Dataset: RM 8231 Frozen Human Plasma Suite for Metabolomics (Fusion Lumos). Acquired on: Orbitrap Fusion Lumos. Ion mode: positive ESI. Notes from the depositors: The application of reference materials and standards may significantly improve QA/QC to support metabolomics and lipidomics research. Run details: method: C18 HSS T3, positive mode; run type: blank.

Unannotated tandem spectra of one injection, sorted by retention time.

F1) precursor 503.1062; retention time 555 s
[
167.0544:999
300.0610:965
299.0606:707
91.0566:515
73.0461:428
149.0439:399
345.9755:375
107.9660:366
168.0556:277
344.9752:262
416.0348:222
239.0938:171
360.0258:141
150.0440:117
281.0490:104
240.0944:97
359.0272:89
282.0511:80
283.0287:53
74.0455:53
80.9472:50
284.0317:49
477.2943:45
]

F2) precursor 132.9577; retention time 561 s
[
105.0025:999
86.9920:767
68.9816:468
119.0181:178
123.0130:158
104.9071:87
105.0691:83
56.9418:57
91.0233:54
91.0535:36
101.0076:34
72.9365:33
]

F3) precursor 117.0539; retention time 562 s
[
84.9590:999
56.9644:966
102.9696:102
]

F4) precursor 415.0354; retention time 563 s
[
344.9750:999
91.0565:921
73.0461:674
415.0353:217
313.2036:143
107.9659:80
326.9653:78
331.2139:71
80.9474:34
61.0101:33
]

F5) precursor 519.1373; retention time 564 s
[
299.0603:999
167.0543:418
91.0565:240
344.9751:228
73.0461:217
149.0438:214
239.0936:114
415.0342:108
281.0499:101
359.0266:82
283.0287:75
225.0415:59
107.9659:42
223.0622:39
221.0830:34
]

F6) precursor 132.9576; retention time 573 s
[
105.0026:999
86.9921:775
68.9816:485
119.0181:181
123.0131:160
104.9071:81
105.0691:80
56.9418:54
91.0233:51
91.0536:33
101.0077:33
72.9366:31
]

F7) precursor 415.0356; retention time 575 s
[
344.9750:999
91.0565:919
73.0461:648
415.0346:254
313.2029:131
107.9659:81
326.9656:65
331.2141:56
80.9470:44
61.0101:39
295.1937:30
]

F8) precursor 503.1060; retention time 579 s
[
299.0603:999
167.0547:677
91.0569:347
149.0442:306
344.9748:306
73.0464:280
359.0267:148
239.0943:144
415.0346:130
107.9663:109
281.0510:102
283.0291:61
221.0848:32
264.2682:31
]

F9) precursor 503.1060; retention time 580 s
[
300.0612:999
167.0546:955
299.0609:781
149.0442:523
91.0567:489
73.0462:468
107.9661:396
345.9764:384
168.0549:338
416.0348:229
344.9764:217
360.0283:194
239.0941:159
282.0523:132
150.0441:121
281.0496:113
359.0261:110
80.9474:76
283.0320:75
74.0460:72
240.0956:67
284.0318:58
92.0557:53
225.8647:49
74.0013:48
222.0852:48
221.2504:45
]

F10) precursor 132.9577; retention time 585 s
[
105.0025:999
86.9920:774
68.9816:464
119.0181:175
123.0131:153
104.9071:85
105.0691:78
56.9418:55
91.0233:51
72.9366:41
101.0076:40
91.0535:32
]

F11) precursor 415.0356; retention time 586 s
[
344.9749:999
91.0565:881
73.0461:675
415.0345:195
313.2034:152
89.0588:118
326.9660:77
107.9659:74
331.2143:70
133.0849:49
295.1948:45
80.9471:43
61.0098:37
345.0236:31
]

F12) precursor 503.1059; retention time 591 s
[
299.0602:999
167.0547:738
344.9747:338
91.0569:328
149.0442:314
73.0464:274
239.0939:179
415.0341:158
359.0269:125
281.0506:109
107.9662:76
283.0289:60
]

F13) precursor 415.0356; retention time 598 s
[
344.9749:999
91.0565:885
73.0460:636
415.0354:216
313.2033:122
331.2138:73
107.9658:72
326.9665:66
80.9471:44
61.0099:36
295.1943:35
105.0721:30
]

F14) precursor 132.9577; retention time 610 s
[
105.0025:999
86.9920:790
68.9816:481
119.0181:175
123.0130:157
104.9071:78
105.0691:71
91.0233:54
56.9418:49
91.0535:38
101.0076:34
58.9974:31
]

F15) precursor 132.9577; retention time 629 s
[
105.0026:999
86.9921:788
68.9816:475
119.0182:180
123.0131:153
104.9071:82
105.0692:77
56.9418:54
91.0233:51
101.0077:39
72.9365:36
91.0536:32
]

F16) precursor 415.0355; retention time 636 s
[
344.9750:999
91.0564:968
73.0460:696
415.0352:216
313.2037:131
326.9656:73
107.9656:67
331.2134:61
80.9474:38
399.0039:35
61.0098:32
]

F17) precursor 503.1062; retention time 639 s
[
300.0615:999
167.0547:902
299.0607:857
91.0566:596
149.0441:545
73.0462:478
107.9659:430
345.9762:394
168.0552:319
416.0353:242
344.9761:221
360.0287:173
239.0938:172
150.0444:169
281.0494:130
240.0952:120
282.0508:110
359.0297:95
284.0309:79
92.0562:61
221.0844:52
286.2666:47
89.0597:45
79.8977:45
]

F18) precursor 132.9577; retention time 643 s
[
105.0025:999
86.9920:776
68.9816:468
119.0181:178
123.0131:147
104.9071:76
105.0691:74
56.9418:61
91.0233:56
72.9366:37
101.0077:35
91.0535:34
]

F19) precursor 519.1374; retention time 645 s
[
299.0603:999
167.0543:416
344.9749:271
91.0565:241
73.0461:205
149.0438:203
281.0502:110
239.0940:106
415.0347:93
359.0272:84
283.0296:73
225.0417:67
223.0628:60
107.9659:55
]

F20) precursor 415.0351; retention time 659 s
[
344.9750:999
91.0565:964
73.0461:671
415.0351:202
313.2036:135
331.2137:82
107.9658:78
326.9654:60
105.0719:38
80.9474:36
61.0101:31
]

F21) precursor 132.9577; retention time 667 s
[
105.0025:999
86.9920:759
68.9816:481
119.0181:174
123.0130:148
104.9070:81
105.0691:77
56.9418:55
91.0233:54
101.0076:39
72.9365:38
91.0535:35
]

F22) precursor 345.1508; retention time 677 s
[
123.0409:999
84.9590:975
197.0773:791
137.0566:442
345.1528:296
179.0664:278
313.2035:258
302.9299:191
107.9667:167
284.9167:165
271.1155:160
91.0568:150
56.9644:132
80.9641:129
103.1396:124
191.9996:120
]

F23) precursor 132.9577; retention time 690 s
[
105.0025:999
86.9920:772
68.9816:461
119.0181:179
123.0130:151
104.9071:75
105.0691:73
56.9418:57
91.0233:53
101.0076:40
91.0535:37
72.9365:34
]

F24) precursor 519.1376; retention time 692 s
[
299.0606:999
167.0543:440
344.9754:249
91.0565:245
73.0461:180
149.0439:176
281.0506:125
415.0345:94
239.0936:89
283.0292:88
359.0283:83
225.0419:71
107.9659:66
223.0622:48
]

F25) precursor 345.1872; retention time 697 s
[
84.9590:999
284.9174:203
302.9300:176
326.9645:158
144.8127:118
141.8935:107
77.9800:103
313.2021:103
]

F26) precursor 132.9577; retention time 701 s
[
105.0025:999
86.9920:815
68.9816:483
119.0181:189
123.0130:158
104.9071:75
105.0691:74
56.9418:56
91.0233:55
101.0076:45
91.0535:38
72.9365:35
]

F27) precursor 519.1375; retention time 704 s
[
299.0606:999
167.0543:410
91.0565:251
344.9755:242
149.0438:197
73.0461:192
281.0508:116
239.0940:106
359.0275:91
415.0354:91
283.0294:80
225.0414:57
107.9660:52
223.0625:38
]

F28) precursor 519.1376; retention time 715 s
[
299.0604:999
167.0543:416
344.9753:257
91.0565:241
73.0461:203
149.0438:200
281.0504:110
239.0940:102
359.0272:97
415.0357:94
107.9658:77
283.0291:70
225.0414:60
181.0695:39
]

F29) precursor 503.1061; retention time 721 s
[
300.0613:999
167.0544:848
299.0607:838
345.9753:405
73.0462:401
149.0439:379
91.0567:363
107.9659:345
168.0547:331
416.0359:227
344.9755:204
239.0945:161
240.0944:142
360.0284:138
282.0507:127
249.8977:121
164.9195:111
281.0499:109
150.0446:95
80.9471:66
359.0275:64
222.0828:62
74.0457:46
92.0560:46
279.3238:45
72.0256:44
127.9018:44
61.9786:41
]

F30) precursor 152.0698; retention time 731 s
[
110.0593:999
152.0711:493
124.0747:363
92.0488:323
106.0645:319
134.0594:302
96.0799:273
80.0489:267
96.0437:246
107.0484:226
65.0381:217
124.0205:213
79.0536:211
95.0597:175
120.0433:156
82.0645:136
108.0436:136
110.0955:133
109.0516:117
67.0537:106
94.0645:104
55.0540:98
93.0568:97
119.0360:95
111.0434:94
104.9627:82
68.0491:79
108.0801:75
124.0844:71
106.0726:70
124.0385:69
59.9297:69
81.0569:66
69.0696:62
56.0104:59
59.9401:56
]

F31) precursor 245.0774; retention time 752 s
[
245.0776:999
201.0236:361
81.0693:338
171.0128:301
93.0691:298
105.0691:281
143.0846:280
133.1006:274
91.0535:258
171.0796:249
95.0847:247
119.0848:240
69.0694:239
67.0537:236
79.0535:226
129.0693:225
107.0845:224
157.1002:220
55.0539:219
147.1159:204
199.0738:164
185.1324:154
185.0287:148
155.0844:147
97.0641:143
121.1004:141
145.1003:138
199.1467:138
171.1161:129
109.1006:128
128.0611:126
117.0695:125
131.0845:125
83.0848:123
57.0695:122
159.1161:116
]

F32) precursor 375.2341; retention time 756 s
[
343.1971:999
361.0259:328
333.2452:212
357.2004:199
317.1701:182
351.3654:130
315.2418:121
69.0694:99
]

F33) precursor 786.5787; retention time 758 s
[
184.0725:999
185.0758:362
186.0769:344
86.0957:185
124.9989:96
187.0800:75
87.0990:61
60.0803:45
]

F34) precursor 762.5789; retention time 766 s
[
184.0726:999
185.0759:342
186.0771:304
86.0957:157
124.9991:81
187.0802:68
87.0991:46
60.0803:45
]

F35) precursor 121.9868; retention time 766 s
[
57.9344:999
107.9708:166
59.9400:66
79.0536:46
107.0722:35
]

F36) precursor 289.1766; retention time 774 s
[
289.1763:999
274.0553:466
259.0324:323
81.0694:205
107.0850:196
93.0695:180
69.0693:168
95.0849:166
73.0642:161
131.0845:158
119.0843:146
90.9762:134
58.0208:128
]

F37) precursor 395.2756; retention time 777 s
[
395.2758:999
134.0951:37
121.1006:36
319.3016:32
69.0693:27
140.1442:27
]

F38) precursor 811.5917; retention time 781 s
[
184.0726:999
86.0957:160
185.0759:128
124.9990:92
186.0771:82
60.0803:41
]

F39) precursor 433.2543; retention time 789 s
[
170.0107:999
98.9835:899
71.0849:567
57.0695:554
314.2779:436
109.0997:378
372.2424:374
200.0374:370
237.0774:356
111.1372:355
95.0850:336
180.0594:301
]

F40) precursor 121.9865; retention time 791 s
[
57.9343:999
107.9708:157
59.9400:66
79.0536:47
107.0722:36
94.0644:34
]
